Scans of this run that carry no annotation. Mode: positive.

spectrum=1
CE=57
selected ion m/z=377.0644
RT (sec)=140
               mz RelativeIntensity
-----------------------------------
         208.0139               100
         208.0367                 4
         209.0175                 9
END

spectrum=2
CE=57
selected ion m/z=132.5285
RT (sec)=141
               mz RelativeIntensity
-----------------------------------
          84.0079                 2
          86.0969               100
          87.1002                 5
         104.0441                 2
END

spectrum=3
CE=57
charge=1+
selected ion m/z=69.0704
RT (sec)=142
               mz RelativeIntensity
-----------------------------------
          53.0027                49
          53.0391                35
          67.0546                23
          69.0703               100
END

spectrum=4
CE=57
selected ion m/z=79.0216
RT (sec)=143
               mz RelativeIntensity
-----------------------------------
          61.0112                23
          62.0191                 7
          62.9905                 4
          63.9983               100
          79.0217                95
END

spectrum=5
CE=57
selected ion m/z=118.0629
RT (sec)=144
               mz RelativeIntensity
-----------------------------------
          58.0657               100
          59.0736                53
END

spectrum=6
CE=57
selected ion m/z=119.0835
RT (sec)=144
               mz RelativeIntensity
-----------------------------------
          58.0657                69
          59.0691               100
          59.0735                32
          60.0769                56
END

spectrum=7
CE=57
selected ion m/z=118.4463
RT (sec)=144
               mz RelativeIntensity
-----------------------------------
          58.0657               100
          59.0735                53
END

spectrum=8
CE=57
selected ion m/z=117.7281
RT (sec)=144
               mz RelativeIntensity
-----------------------------------
          58.0657               100
          59.0736                50
END

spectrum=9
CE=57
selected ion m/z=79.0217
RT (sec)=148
               mz RelativeIntensity
-----------------------------------
          61.0112                23
          62.0190                 7
          62.9905                 4
          63.9983               100
          79.0217                98
END

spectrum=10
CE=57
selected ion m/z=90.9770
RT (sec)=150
               mz RelativeIntensity
-----------------------------------
          65.0390                85
          66.9270                78
          72.0118                73
          90.9768               100
END

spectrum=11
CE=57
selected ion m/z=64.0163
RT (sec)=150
               mz RelativeIntensity
-----------------------------------
          50.7130                85
          50.8281                90
          52.8158                99
          53.7762                80
          55.0260                83
          55.3811               100
          55.8760                92
          57.0120                90
          57.0528                98
          59.5079                93
          61.9411                97
          62.5080                90
END

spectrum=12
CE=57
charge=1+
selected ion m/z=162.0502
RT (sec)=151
               mz RelativeIntensity
-----------------------------------
          60.0813                 1
          85.0290                 1
          92.9611                 1
         102.0920                 1
         103.0393                 2
         162.0502               100
END

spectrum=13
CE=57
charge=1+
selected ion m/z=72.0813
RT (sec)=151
               mz RelativeIntensity
-----------------------------------
          53.0392                 5
          55.0548               100
          56.0501                12
          57.0579                45
          72.0813                65
END

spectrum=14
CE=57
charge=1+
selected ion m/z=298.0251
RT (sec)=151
               mz RelativeIntensity
-----------------------------------
         162.0502               100
END

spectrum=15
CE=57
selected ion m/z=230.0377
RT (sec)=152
               mz RelativeIntensity
-----------------------------------
          70.0657                 3
         162.0502               100
         184.1081                 2
END

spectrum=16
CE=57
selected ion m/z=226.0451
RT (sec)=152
               mz RelativeIntensity
-----------------------------------
          70.0656                 1
         117.9880                 1
         226.0451               100
END

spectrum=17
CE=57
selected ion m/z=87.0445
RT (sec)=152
               mz RelativeIntensity
-----------------------------------
          63.0127                 1
          69.0341                 1
          70.0374                11
          70.0739                 1
          87.0445               100
END

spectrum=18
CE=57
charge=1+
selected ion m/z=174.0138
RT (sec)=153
               mz RelativeIntensity
-----------------------------------
          70.0655                 8
          86.0430                 2
         114.0556                 6
         156.1022                 4
         174.0141               100
END

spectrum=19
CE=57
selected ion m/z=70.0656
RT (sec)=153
               mz RelativeIntensity
-----------------------------------
          68.0500                 2
          70.0656               100
END

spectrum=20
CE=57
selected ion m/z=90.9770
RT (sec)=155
               mz RelativeIntensity
-----------------------------------
          54.1169                65
          60.2623                66
          65.0391               100
          78.9625                74
          87.3985                70
END

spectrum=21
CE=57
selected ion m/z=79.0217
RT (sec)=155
               mz RelativeIntensity
-----------------------------------
          61.0112                23
          62.0191                 7
          62.9904                 4
          63.9983               100
          79.0217                92
END

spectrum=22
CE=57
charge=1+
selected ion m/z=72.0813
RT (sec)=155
               mz RelativeIntensity
-----------------------------------
          53.0392                 6
          55.0548               100
          56.0501                11
          57.0579                45
          72.0813                67
END

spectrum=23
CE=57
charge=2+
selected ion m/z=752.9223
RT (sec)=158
               mz RelativeIntensity
-----------------------------------
         115.0868                12
         126.0550                 5
         183.1494                 9
         211.1441                 5
         215.1390                48
         226.1186                20
         316.1874                 6
         340.1616                13
         453.2458                15
         522.2647                 6
         635.3512                19
         636.3367                12
         638.3506                10
         653.3615                36
         834.4716                 5
         852.4824               100
         853.4846                12
        1290.7075                10
END

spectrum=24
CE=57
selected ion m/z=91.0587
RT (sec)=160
               mz RelativeIntensity
-----------------------------------
          51.0169                15
          68.5337                18
          71.8320                19
          91.0595               100
END

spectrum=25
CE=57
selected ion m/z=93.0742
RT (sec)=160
               mz RelativeIntensity
-----------------------------------
          52.6536                16
          60.9963                15
          63.5918                16
          93.0744               100
END

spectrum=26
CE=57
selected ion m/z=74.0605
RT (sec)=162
               mz RelativeIntensity
-----------------------------------
          56.0501               100
          57.0341                41
          74.0605                74
END

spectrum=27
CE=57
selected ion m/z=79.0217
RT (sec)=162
               mz RelativeIntensity
-----------------------------------
          61.0112                24
          62.0190                 8
          62.9905                 4
          63.9983               100
          79.0217                94
END

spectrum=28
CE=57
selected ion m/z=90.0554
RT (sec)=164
               mz RelativeIntensity
-----------------------------------
          55.3395                30
          77.3336                29
          90.0553               100
END

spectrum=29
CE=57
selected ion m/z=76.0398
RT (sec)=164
               mz RelativeIntensity
-----------------------------------
          55.1413                 4
          76.0398               100
END

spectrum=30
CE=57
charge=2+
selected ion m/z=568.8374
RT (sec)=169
               mz RelativeIntensity
-----------------------------------
          84.0448                13
          84.0812                20
          86.0968                 9
         115.0869                11
         129.1024                10
         133.0608                 5
         198.1238                 5
         213.0872                 7
         226.1187                22
         230.1135               100
         231.1161                 4
         339.2024                 6
         581.3270                 5
         680.3959                11
         808.4919                 7
         879.5709                 5
         907.5614                44
         908.5640                11
END

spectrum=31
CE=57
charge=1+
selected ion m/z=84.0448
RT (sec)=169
               mz RelativeIntensity
-----------------------------------
          56.0501                58
          84.0448               100
END

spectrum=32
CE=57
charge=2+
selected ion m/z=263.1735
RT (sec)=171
               mz RelativeIntensity
-----------------------------------
          69.0704                 8
          70.0657               100
          71.0691                 2
          84.0812                21
          86.0969                85
          98.0607                 5
         126.0552                 2
         129.1021                 6
         130.0864                 6
         147.1130                11
         157.1337                67
         171.1125                 6
         185.1286                12
         195.1127                 3
         226.1553                 4
         244.1657                27
         341.2188                59
         342.2216                 5
END

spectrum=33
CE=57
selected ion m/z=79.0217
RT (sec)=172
               mz RelativeIntensity
-----------------------------------
          61.0112                23
          62.0191                 7
          62.9905                 4
          63.9983               100
          79.0217                92
END

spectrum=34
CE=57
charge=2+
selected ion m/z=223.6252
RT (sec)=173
               mz RelativeIntensity
-----------------------------------
          56.0501                54
          61.0112                52
          70.0657               100
          74.0606                18
          84.0812                57
          99.0555                 6
         104.0532                51
         129.1024                20
         130.0691                 8
         130.0863                12
         141.1022                 8
         147.1128                17
         169.0973                 4
         175.0900                14
         199.6236                19
         226.1550                 5
         244.1657                28
         315.2026                17
END

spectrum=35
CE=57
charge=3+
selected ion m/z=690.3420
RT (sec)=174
               mz RelativeIntensity
-----------------------------------
         195.1129                19
         226.1187                21
         235.1189                29
         269.1065                37
         323.1713                35
         331.1612                25
         397.1657                20
         428.2138               100
         429.2168                16
         682.3521                27
         682.8498                18
         747.8707                52
         748.3727                48
         748.8730                18
         821.4056                84
         821.9063                92
         822.4057                43
         969.4694                22
END

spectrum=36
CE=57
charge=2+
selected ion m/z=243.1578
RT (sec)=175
               mz RelativeIntensity
-----------------------------------
          56.0501                 6
          69.0704                15
          70.0657                77
          83.0608                12
          84.0448                15
          84.0812                33
          86.0969               100
         129.1026                 9
         130.0865                 7
         131.1180                 9
         147.1128                10
         180.1133                 5
         181.0972                 5
         208.1096                 4
         226.1557                 3
         243.1579                 5
         354.2141                 9
         355.1971                16
END

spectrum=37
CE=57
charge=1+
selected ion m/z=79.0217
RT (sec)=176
               mz RelativeIntensity
-----------------------------------
          61.0112                23
          62.0190                 7
          62.9905                 4
          63.9983               100
          79.0217                93
END

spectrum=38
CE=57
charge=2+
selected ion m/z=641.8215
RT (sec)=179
               mz RelativeIntensity
-----------------------------------
          93.0451                14
          95.0607                 9
         101.0713                 9
         110.0716                89
         148.0870                 8
         166.0613                10
         217.1185                33
         235.1192                18
         269.1069                33
         314.1710               100
         397.1650                16
         485.2398                16
         533.7668                16
         641.8216                83
         759.3353                11
         886.4772                10
         969.4723                62
         970.4754                13
END

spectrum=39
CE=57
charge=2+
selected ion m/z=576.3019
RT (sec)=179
               mz RelativeIntensity
-----------------------------------
          83.0608                21
          84.0448                22
          93.0451                14
         101.0713                 8
         110.0716               100
         155.0928                14
         217.1185                23
         235.1188                17
         249.0983                 7
         266.1250                17
         314.1710                73
         363.1774                 6
         419.7193                13
         468.2470                10
         576.3018                58
         628.2950                 7
         838.4319                47
         886.4796                 7
END

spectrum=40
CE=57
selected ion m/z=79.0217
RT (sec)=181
               mz RelativeIntensity
-----------------------------------
          61.0112                23
          62.0190                 7
          62.9905                 4
          63.9983               100
          79.0217                94
END

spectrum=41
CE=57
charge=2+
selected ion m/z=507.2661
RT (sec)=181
               mz RelativeIntensity
-----------------------------------
          81.0452                 2
          83.0608                13
          84.0449                 3
          84.0812                32
          93.0451                 9
         110.0716                54
         120.0809                 2
         129.1024                10
         130.0866                 3
         147.1131                 4
         226.1548                 2
         244.1655                10
         248.1516                 2
         266.1613                 5
         507.2657               100
         748.3711                 5
         770.3663                 5
         876.4669                 3
END

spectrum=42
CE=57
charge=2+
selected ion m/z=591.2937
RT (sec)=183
               mz RelativeIntensity
-----------------------------------
          83.0608                13
          84.0448                12
          84.0812                26
          86.0968                 8
          93.0451                 8
          95.0608                 8
         110.0715                57
         129.1025                11
         178.1340                10
         185.0918                 4
         223.1552                13
         251.1503                 8
         332.1449                28
         474.2493                 4
         582.2888                 6
         591.2928               100
         850.4427                18
         931.4355                 4
END

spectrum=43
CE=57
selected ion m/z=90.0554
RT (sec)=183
               mz RelativeIntensity
-----------------------------------
          72.0813                77
          90.0554               100
END

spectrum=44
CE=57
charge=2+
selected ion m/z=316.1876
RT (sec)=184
               mz RelativeIntensity
-----------------------------------
          56.0500                 9
          70.0656                31
          81.0451                 3
          82.0531                 3
          83.0608                22
          84.0812                24
          86.0967                 4
          93.0451                15
         110.0715               100
         129.1024                12
         138.0665                 3
         156.0768                24
         231.1244                 3
         235.1191                 4
         316.1880                19
         330.1929                 3
         458.2881                 4
         494.3086                 8
END

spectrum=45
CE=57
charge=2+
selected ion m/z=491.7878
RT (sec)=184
               mz RelativeIntensity
-----------------------------------
          70.0656                11
          82.0657                 4
          83.0607                 7
          84.0812                23
          85.0525                 3
          86.0967                12
          93.0449                 4
          95.0605                 2
         100.0760                37
         110.0715                18
         129.1025                 4
         176.1180                 5
         197.1288                 6
         411.7634                 3
         425.7614                14
         483.2745                10
         483.7745                 3
         491.7880               100
END

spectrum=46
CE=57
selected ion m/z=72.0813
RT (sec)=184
               mz RelativeIntensity
-----------------------------------
          53.0393                 5
          55.0548               100
          56.0500                11
          57.0579                47
          72.0813                74
END

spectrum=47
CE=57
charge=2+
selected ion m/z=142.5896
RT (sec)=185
               mz RelativeIntensity
-----------------------------------
          51.5059                 3
          56.0502                 7
          65.1183                 3
          67.0549                14
          74.1736                 4
          75.6819                 4
          82.0532                 5
          83.0427                10
          83.0607                20
          84.0812                35
          85.0657                 4
          93.0450                15
         110.0715               100
         111.0746                 5
         155.0937                 4
         156.0769                 4
         241.3690                 4
END

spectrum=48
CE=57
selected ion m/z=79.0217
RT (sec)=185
               mz RelativeIntensity
-----------------------------------
          61.0112                24
          62.0191                 7
          62.9905                 4
          63.9983               100
          79.0217                96
END

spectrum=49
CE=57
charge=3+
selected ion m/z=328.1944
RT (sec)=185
               mz RelativeIntensity
-----------------------------------
          70.0619                15
          70.0657                91
          82.0657                14
          83.0611                19
          84.0450                26
          84.0813               100
          86.0968                75
          87.0558                15
          93.0455                18
         100.0761                43
         110.0716                96
         114.6075                44
         133.0610                34
         322.5200                22
         328.1945                69
         369.2189                32
         411.7650                21
         769.2356                15
END

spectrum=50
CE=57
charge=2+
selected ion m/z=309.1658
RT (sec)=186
               mz RelativeIntensity
-----------------------------------
          55.0549                 5
          56.0501                10
          67.0549                 5
          70.0656                20
          72.0813                 4
          81.0340                 4
          82.0656                 7
          84.0448                 5
          84.0813               100
          86.0970                 3
         128.0709                19
         129.1026                 5
         130.0862                10
         147.1130                 4
         225.1235                15
         273.1443                21
         291.1552                17
         309.1642                44
END

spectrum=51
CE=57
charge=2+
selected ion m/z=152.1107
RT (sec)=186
               mz RelativeIntensity
-----------------------------------
          56.0500                10
          60.0561                13
          67.0547                 9
          70.0657                94
          84.0813               100
          85.0651                 6
          90.7179                 3
         101.0257                 6
         106.0045                 6
         106.0487                 4
         112.0869                10
         116.0708                 9
         117.7886                 3
         129.0202                 9
         130.0971                 5
         144.0648                 4
         175.1191                20
         231.1313                 4
END

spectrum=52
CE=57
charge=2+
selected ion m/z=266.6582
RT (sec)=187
               mz RelativeIntensity
-----------------------------------
          56.0500                10
          67.0548                 3
          70.0657                 8
          83.0609                 4
          84.0448                16
          84.0812               100
          85.0846                 3
         110.0713                 5
         129.1024                11
         130.0864                 5
         147.1132                 3
         212.1030                 2
         258.1450                21
         258.6459                 2
         266.6582                11
         386.2050                 3
         387.1894                 4
         404.2136                 4
END

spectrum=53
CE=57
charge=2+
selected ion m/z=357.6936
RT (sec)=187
               mz RelativeIntensity
-----------------------------------
          56.0500                 7
          70.0657               100
          83.0608                17
          84.0812                16
          93.0451                11
         110.0716                65
         115.0870                 5
         116.0710                23
         207.1224                 6
         211.1195                21
         228.1454                10
         235.1187                 8
         286.1643                34
         286.6656                 6
         300.1622                23
         309.1684                15
         357.6939                42
         599.3128                13
END

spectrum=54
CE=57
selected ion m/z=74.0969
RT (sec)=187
               mz RelativeIntensity
-----------------------------------
          52.6488                 2
          56.0500                24
          57.0340                 5
          57.0705                 4
          67.5224                 2
          74.0969               100
END

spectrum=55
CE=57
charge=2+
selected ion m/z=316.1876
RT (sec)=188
               mz RelativeIntensity
-----------------------------------
          56.0501                10
          70.0656                35
          83.0609                22
          84.0812                40
          86.0967                 4
          93.0451                12
         110.0715               100
         129.1026                13
         138.0655                 3
         156.0768                29
         183.1488                 3
         235.1183                 5
         316.1877                30
         330.1944                 3
         339.2381                 3
         458.2885                 4
         476.2982                 2
         494.3080                10
END

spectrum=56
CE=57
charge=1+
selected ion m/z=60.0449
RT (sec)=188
               mz RelativeIntensity
-----------------------------------
          53.0142                 2
          55.9969                 1
          56.6262                 1
          60.0450               100
END

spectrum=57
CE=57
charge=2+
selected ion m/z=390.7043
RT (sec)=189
               mz RelativeIntensity
-----------------------------------
          70.0656               100
          83.0608                19
          84.0813                19
          93.0451                13
          95.0606                 7
         110.0715                93
         112.0874                12
         129.1021                 7
         139.0976                 5
         156.0770                27
         207.1240                 7
         235.1194                21
         249.1458                 6
         253.1296                20
         294.1671                 5
         322.1730                 7
         390.7036                68
         528.2800                23
END

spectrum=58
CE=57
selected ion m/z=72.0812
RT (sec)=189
               mz RelativeIntensity
-----------------------------------
          53.0392                 5
          55.0548               100
          56.0500                13
          57.0579                47
          72.0813                80
END

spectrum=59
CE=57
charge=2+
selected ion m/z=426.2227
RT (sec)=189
               mz RelativeIntensity
-----------------------------------
          70.0657                74
          83.0608                18
          84.0814                10
          93.0452                12
          95.0608                 7
         110.0715                88
         115.0873                 5
         156.0770                31
         207.1239                 6
         211.1194                15
         217.1090                 8
         228.1463                 7
         235.1189                20
         253.1299                29
         357.6927                 7
         426.2221               100
         599.3183                24
         848.8898                 5
END

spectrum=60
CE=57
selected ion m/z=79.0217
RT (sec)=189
               mz RelativeIntensity
-----------------------------------
          61.0112                25
          62.0190                 7
          62.9905                 3
          63.9983               100
          79.0217                98
END

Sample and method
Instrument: Thermo Q Exactive HF hybrid Orbitrap
Dose: 20 µM
Treatment: Lofexidinehydrochloride
Material: bacterial growth medium
Medium: Brain Heart Infusion
Run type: medium control
Sample: sample source: bacterial growth media
Data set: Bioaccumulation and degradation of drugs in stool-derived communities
